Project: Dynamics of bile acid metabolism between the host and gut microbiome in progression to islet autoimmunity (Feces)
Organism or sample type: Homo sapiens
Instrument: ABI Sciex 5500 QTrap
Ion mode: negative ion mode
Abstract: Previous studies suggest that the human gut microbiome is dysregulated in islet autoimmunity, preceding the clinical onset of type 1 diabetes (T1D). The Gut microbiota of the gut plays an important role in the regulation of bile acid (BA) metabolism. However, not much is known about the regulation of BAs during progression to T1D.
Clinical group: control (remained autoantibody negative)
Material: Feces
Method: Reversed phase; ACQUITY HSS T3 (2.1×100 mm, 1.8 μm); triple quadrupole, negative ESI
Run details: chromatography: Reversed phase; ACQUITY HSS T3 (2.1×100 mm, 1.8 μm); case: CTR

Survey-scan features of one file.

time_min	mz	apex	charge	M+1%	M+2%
4.29	106.904	2.0e1	-	-	-
4.47	106.901	4.0e1	-	-	-
4.57	106.903	2.0e1	-	-	-
4.92	106.900	1.8e1	-	-	-
5.27	106.902	3.0e1	-	-	-
5.64	80.003	6.3e1	-	-	-
5.75	74.005	3.7e1	-	-	-
5.90	106.901	3.7e1	-	-	-
5.97	106.901	3.7e1	-	-	-
6.23	80.002	4.7e1	-	-	-
7.12	80.004	3.2e1	-	-	-
7.57	74.010	4.1e1	-	-	-
7.95	80.005	2.9e1	-	-	-
8.44	80.005	4.8e1	-	-	-
8.60	80.005	4.8e1	-	-	-
8.81	123.100	1.4e2	-	-	-
9.01	123.100	8.9e1	-	-	-
9.21	123.100	7.1e1	-	-	-
9.45	371.200	3.5e1	-	-	-
10.08	124.002	4.0e1	-	-	-
10.70	391.300	8.8e2	-	-	-
10.72	391.304	8.4e2	-	-	-
10.74	391.305	8.9e2	-	-	-
10.77	395.300	5.5e3	-	-	-
11.02	347.100	5.8e1	-	-	-
11.20	391.305	5.8e2	-	-	-
11.51	343.200	7.0e1	-	-	-
11.84	391.306	6.9e2	-	-	-
12.16	391.308	5.9e2	-	-	-
12.86	391.307	6.5e2	-	-	-
14.78	395.301	2.4e2	-	-	-
14.82	391.302	1.4e3	-	-	-
14.87	391.301	1.4e3	-	-	-
15.12	395.302	1.5e2	-	-	-
15.23	395.302	1.5e2	-	-	-
17.68	375.300	2.3e3	-	-	-
17.92	379.300	1.7e2	-	-	-
